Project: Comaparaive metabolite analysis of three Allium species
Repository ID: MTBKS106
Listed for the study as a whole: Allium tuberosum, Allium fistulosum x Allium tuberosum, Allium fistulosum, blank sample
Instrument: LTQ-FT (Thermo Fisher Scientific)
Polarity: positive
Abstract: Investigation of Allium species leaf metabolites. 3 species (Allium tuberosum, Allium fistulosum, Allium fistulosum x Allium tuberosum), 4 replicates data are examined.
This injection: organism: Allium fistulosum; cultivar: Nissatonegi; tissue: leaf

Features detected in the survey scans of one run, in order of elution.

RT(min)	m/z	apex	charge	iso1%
0.16	415.198	1.8e4	-	-
0.18	265.955	6.6e4	-	-
0.18	311.999	2.2e4	-	-
0.28	311.991	1.3e4	-	-
0.30	548.271	1.4e4	-	-
0.35	236.185	4.4e4	-	-
0.35	415.449	1.3e4	-	-
0.42	829.374	1.3e4	1	73
0.50	380.033	3.0e4	-	-
0.50	1119.734	1.4e4	-	-
0.57	311.998	1.7e4	-	-
0.57	821.898	1.3e4	-	-
0.65	816.972	2.0e4	-	-
0.67	811.879	1.5e4	-	-
0.72	312.999	2.2e4	-	-
0.84	553.931	2.7e4	-	-
0.89	265.955	5.8e4	-	-
0.89	814.974	1.5e4	-	-
0.89	821.409	1.2e4	-	-
0.99	309.004	6.8e4	-	-
1.11	547.937	2.2e4	-	-
1.11	821.901	1.8e4	-	-
1.13	376.038	9.5e4	1	11
1.13	265.954	9.2e4	-	-
1.13	540.948	6.7e4	-	-
1.13	267.951	6.5e4	-	-
1.13	811.377	4.8e4	-	-
1.13	380.033	4.8e4	-	-
1.13	541.282	2.7e4	-	-
1.13	571.330	2.4e4	-	-
1.13	811.343	2.4e4	-	-
1.13	540.605	1.9e4	3	53
1.13	1254.538	1.9e4	-	-
1.13	609.220	1.7e4	-	-
1.13	379.039	1.6e4	-	-
1.13	1218.519	1.6e4	-	-
1.13	812.922	1.5e4	-	-
1.13	1362.772	1.4e4	-	-
1.13	269.948	1.4e4	-	-
1.13	810.295	1.3e4	2	94
1.16	309.991	2.4e4	-	-
1.18	236.184	4.4e4	-	-
1.23	311.991	2.1e4	-	-
1.30	1080.223	1.8e4	-	-
1.35	313.992	2.1e4	-	-
1.35	553.931	1.4e4	-	-
1.38	267.952	5.2e4	-	-
1.38	236.185	4.4e4	-	-
1.40	548.271	1.3e4	-	-
1.45	311.998	1.8e4	-	-
1.45	821.397	1.6e4	-	-
1.45	810.480	1.2e4	1	37
1.52	265.954	6.5e4	-	-
1.52	267.952	5.3e4	-	-
1.52	816.971	1.5e4	-	-
1.52	821.913	1.4e4	-	-
1.55	415.449	1.4e4	-	-
1.57	609.230	1.4e4	-	-
1.64	553.931	1.6e4	-	-
1.74	313.992	2.0e4	-	-
1.74	1186.658	1.4e4	-	-
1.77	376.039	8.6e4	-	-
1.77	811.890	1.3e4	-	-
1.77	810.481	1.2e4	-	-
1.79	844.461	1.4e4	-	-
1.82	236.184	4.4e4	-	-
1.87	821.398	1.3e4	-	-
1.91	309.005	6.4e4	-	-
1.94	376.038	7.7e4	-	-
1.94	415.449	1.3e4	-	-
1.94	829.876	1.2e4	-	-
1.96	1495.690	1.2e4	-	-
1.99	309.004	6.5e4	-	-
1.99	540.948	3.7e4	3	72
1.99	609.313	2.7e4	1	42
1.99	313.992	2.6e4	-	-
1.99	810.307	1.3e4	-	-
2.01	1119.733	1.7e4	-	-
2.03	235.178	3.6e4	-	-
2.06	265.955	6.5e4	-	-
2.18	984.316	1.7e4	-	-
2.23	265.954	6.2e4	-	-
2.23	235.182	3.5e4	-	-
2.28	376.039	8.2e4	-	-
2.28	309.994	3.2e4	-	-
2.28	380.033	3.1e4	-	-
2.30	312.998	2.5e4	-	-
2.35	269.948	1.5e4	-	-
2.35	541.282	1.4e4	-	-
2.38	609.312	2.7e4	1	36
2.38	553.254	1.6e4	-	-
2.45	415.449	2.0e4	-	-
2.50	265.954	6.5e4	1	11
2.50	313.992	2.7e4	-	-
2.50	1185.655	1.3e4	-	-
2.55	380.033	3.2e4	-	-
2.60	821.902	1.7e4	-	-
2.62	1101.667	2.5e4	-	-
2.65	312.998	2.1e4	-	-
2.70	309.991	2.8e4	-	-
